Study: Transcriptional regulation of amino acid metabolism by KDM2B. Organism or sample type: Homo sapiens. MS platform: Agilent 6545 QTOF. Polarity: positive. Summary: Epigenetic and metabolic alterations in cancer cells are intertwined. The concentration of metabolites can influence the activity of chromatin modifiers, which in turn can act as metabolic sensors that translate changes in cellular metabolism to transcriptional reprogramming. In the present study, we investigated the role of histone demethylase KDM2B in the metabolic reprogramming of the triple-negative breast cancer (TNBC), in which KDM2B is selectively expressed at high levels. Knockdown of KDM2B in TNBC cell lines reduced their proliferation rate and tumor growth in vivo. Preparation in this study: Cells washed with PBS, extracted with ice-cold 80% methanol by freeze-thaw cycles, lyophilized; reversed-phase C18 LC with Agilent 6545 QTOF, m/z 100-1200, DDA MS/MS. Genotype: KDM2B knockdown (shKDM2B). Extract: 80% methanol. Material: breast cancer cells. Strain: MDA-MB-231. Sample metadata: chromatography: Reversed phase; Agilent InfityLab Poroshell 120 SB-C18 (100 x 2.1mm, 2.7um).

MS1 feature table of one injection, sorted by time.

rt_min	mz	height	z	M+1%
2.68	232.0262	4.7e5	-	-
2.68	312.1102	1.9e5	-	-
2.70	285.1775	3.8e5	-	-
2.70	435.2081	1.6e5	-	-
2.70	249.0286	1.4e5	-	-
2.70	239.1022	1.4e5	-	-
2.71	362.1132	4.8e5	-	-
2.71	364.1161	3.8e5	1	24
2.71	277.0241	3.3e5	-	-
2.71	447.2019	2.8e5	-	-
2.71	578.2953	2.5e5	-	-
2.71	202.0706	2.0e5	-	-
2.71	347.1487	2.0e5	-	-
2.71	210.1959	1.9e5	-	-
2.71	448.2083	1.9e5	-	-
2.71	432.2379	1.8e5	-	-
2.71	129.0911	1.6e5	-	-
2.72	263.0446	9.0e5	1	7
2.72	216.0537	2.4e5	-	-
2.72	363.1205	2.3e5	-	-
2.72	234.0264	2.1e5	-	-
2.72	639.0969	1.5e5	-	-
2.72	483.1782	1.4e5	-	-
2.73	177.1595	2.4e5	-	-
2.75	402.0932	4.5e5	1	14
2.75	466.1116	2.3e5	-	-
2.79	235.1686	1.6e5	-	-
2.82	223.9795	9.0e5	-	-
2.82	237.9951	2.1e5	-	-
2.84	107.0524	7.1e5	-	-
2.84	288.0640	3.3e5	-	-
2.84	152.9691	1.5e5	-	-
2.85	150.9685	1.0e6	-	-
2.87	362.0850	3.7e5	1	10
2.90	322.1062	9.1e5	1	13
2.91	191.1385	6.1e5	1	8
2.91	261.1438	4.9e5	-	-
2.91	466.1113	2.6e5	1	18
2.92	152.0563	9.2e5	-	-
2.92	324.0675	1.4e5	-	-
2.93	135.1015	5.5e5	-	-
2.93	552.1784	2.0e5	1	28
2.93	307.0436	1.5e5	-	-
2.94	291.0690	1.4e6	1	12
2.94	537.1672	1.1e6	1	22
2.94	559.1509	3.6e5	1	26
2.94	237.0863	2.3e5	1	12
2.94	445.1823	2.3e5	1	18
2.94	313.0944	2.2e5	-	-
2.94	400.0305	2.0e5	1	15
2.95	160.0756	7.1e5	-	-
2.95	177.1020	4.8e5	-	-
2.95	340.1415	1.9e5	1	16
2.98	131.0702	1.7e5	-	-
2.99	203.1388	5.6e5	-	-
2.99	249.0534	4.7e5	1	8
2.99	193.9870	2.5e5	-	-
3.00	221.0916	8.4e5	1	13
3.01	276.1436	6.6e5	1	13
3.01	84.9601	2.9e5	-	-
3.01	191.1460	2.1e5	-	-
3.05	337.0801	3.3e5	-	-
3.05	307.0830	1.6e5	-	-
3.06	330.0586	2.2e5	-	-
3.07	194.1171	4.3e5	-	-
3.10	162.0579	6.7e5	-	-
3.12	362.1014	3.4e5	1	14
3.13	261.1438	1.4e6	-	-
3.13	194.0479	1.1e6	-	-
3.15	262.1643	3.2e5	1	12
3.16	189.1230	2.2e5	-	-
3.17	247.1281	1.8e5	-	-
3.20	152.0704	3.1e5	-	-
3.20	209.9818	2.3e5	-	-
3.20	164.0914	1.8e5	-	-
3.20	269.1126	1.4e5	-	-
3.22	101.0599	2.8e5	-	-
3.27	270.1444	2.7e5	1	16
3.27	328.1491	1.9e5	-	-
3.27	469.1057	1.8e5	1	18
3.29	144.0655	5.6e5	-	-
3.32	200.0911	3.0e5	-	-
3.32	263.1596	2.4e5	-	-
3.32	218.1018	2.1e5	-	-
3.38	189.1230	5.1e5	-	-
3.39	119.0855	3.8e5	-	-
3.39	388.1758	2.4e5	2	37
3.40	151.0961	1.3e6	-	-
3.40	168.1226	6.9e5	-	-
3.40	196.1538	5.6e5	-	-
3.40	85.0652	2.2e5	-	-
3.41	310.1389	5.2e5	1	14
3.42	104.1072	4.3e5	-	-
3.46	194.1171	5.6e5	-	-
3.46	187.0078	3.7e5	-	-
3.46	308.0726	3.2e5	1	10
3.46	324.0675	2.1e5	-	-
3.46	91.0393	1.9e5	-	-
3.47	86.0605	3.6e5	-	-
3.47	161.9811	2.9e5	-	-
3.47	253.1174	2.5e5	-	-
3.48	297.1075	3.8e5	1	13
3.48	287.0752	3.6e5	2	19
3.48	573.1458	2.0e5	1	24
3.55	314.0899	1.9e5	2	23
3.55	204.1228	1.6e5	-	-
3.56	217.1540	4.4e5	-	-
3.57	209.0916	1.4e6	1	11
3.57	90.0917	2.9e5	-	-
3.57	311.1227	2.8e5	1	14
3.57	224.1275	1.5e5	-	-
3.58	236.0338	3.0e5	-	-
3.58	205.0155	2.9e5	-	-
3.58	220.1709	2.6e5	-	-
3.58	192.1202	2.2e5	-	-
3.58	189.0430	2.0e5	-	-
3.58	252.1606	1.8e5	-	-
3.59	285.0824	1.5e5	1	13
3.61	104.9635	6.5e5	-	-
3.61	323.0683	2.3e5	2	31
3.62	144.0474	7.0e5	-	-
3.63	257.1855	1.7e5	-	-
3.65	294.1438	4.2e5	1	17
3.65	90.0553	2.9e5	-	-
3.67	372.2109	2.4e5	2	37
3.67	125.0388	1.6e5	-	-
3.68	122.0964	1.1e6	-	-
3.68	401.2130	2.0e5	1	18
3.68	215.0479	1.4e5	-	-
3.69	367.1496	1.6e5	1	20
3.70	362.1554	3.4e5	1	15
3.73	267.1336	1.7e5	-	-
3.74	281.1126	6.2e5	1	14
3.74	295.0948	2.2e5	1	12
3.77	267.0974	1.4e6	-	-
3.77	298.1143	1.4e5	-	-
3.82	380.1110	1.5e5	1	16
3.85	247.1281	6.7e5	-	-
3.85	166.9844	3.0e5	-	-
3.86	194.1172	5.0e5	-	-
3.87	185.9735	2.0e5	-	-
3.88	304.1493	2.0e5	1	12
3.90	248.1487	2.0e5	-	-
3.91	149.0119	7.9e5	-	-
3.91	235.1107	2.8e5	-	-
3.91	204.1227	2.2e5	-	-
3.91	376.1707	2.2e5	-	-
3.93	144.0653	1.3e6	-	-
3.93	90.0554	2.7e5	-	-
3.93	158.0962	1.5e5	-	-
3.94	430.4434	1.6e5	-	-
3.95	428.4359	9.8e5	-	-
3.95	266.0104	7.3e5	-	-
3.95	250.0382	6.4e5	-	-
3.95	353.1463	2.9e5	-	-
3.95	311.0076	2.6e5	-	-
3.95	219.1334	2.5e5	-	-
3.95	385.0839	1.9e5	-	-
3.95	235.1685	1.9e5	-	-
3.95	415.1169	1.6e5	-	-
3.95	420.0521	1.6e5	-	-
3.95	181.0286	1.4e5	-	-
3.96	297.0290	1.3e6	1	18
3.96	91.0546	1.2e6	1	11
3.96	94.0416	1.2e6	-	-
3.96	93.0703	8.4e5	-	-
3.96	430.0813	6.6e5	1	41
3.96	109.0649	6.4e5	-	-
3.96	211.1436	5.1e5	-	-
3.96	549.1545	4.6e5	1	53
3.96	714.2346	4.2e5	-	-
3.96	534.1899	3.4e5	-	-
3.96	169.0929	3.0e5	-	-
3.96	204.0416	2.3e5	-	-
3.96	401.2020	1.9e5	-	-
3.96	584.3926	1.8e5	-	-
3.96	369.1115	1.5e5	-	-
3.98	237.0866	1.5e6	1	17
3.98	105.0701	3.5e5	-	-
3.98	148.0754	2.6e5	-	-
3.98	585.1320	2.3e5	-	-
3.98	306.0804	1.7e5	-	-
3.98	293.1159	1.7e5	-	-
3.99	250.0929	8.5e5	-	-
3.99	271.0738	2.5e5	-	-
3.99	184.9852	1.9e5	-	-
3.99	125.0596	1.6e5	-	-
3.99	176.0930	1.5e5	-	-
3.99	283.0131	1.5e5	-	-
4.00	491.1434	3.2e5	1	25
4.02	152.1280	2.8e5	-	-
4.03	127.0502	9.0e5	-	-
4.03	243.0967	2.6e5	-	-
4.03	246.1445	1.9e5	-	-
4.07	134.9963	8.0e5	-	-
4.08	211.1070	6.1e5	-	-
4.08	120.9809	2.0e5	-	-
4.08	152.0704	1.8e5	-	-
4.08	203.1387	1.5e5	-	-
4.08	110.0602	1.4e5	-	-
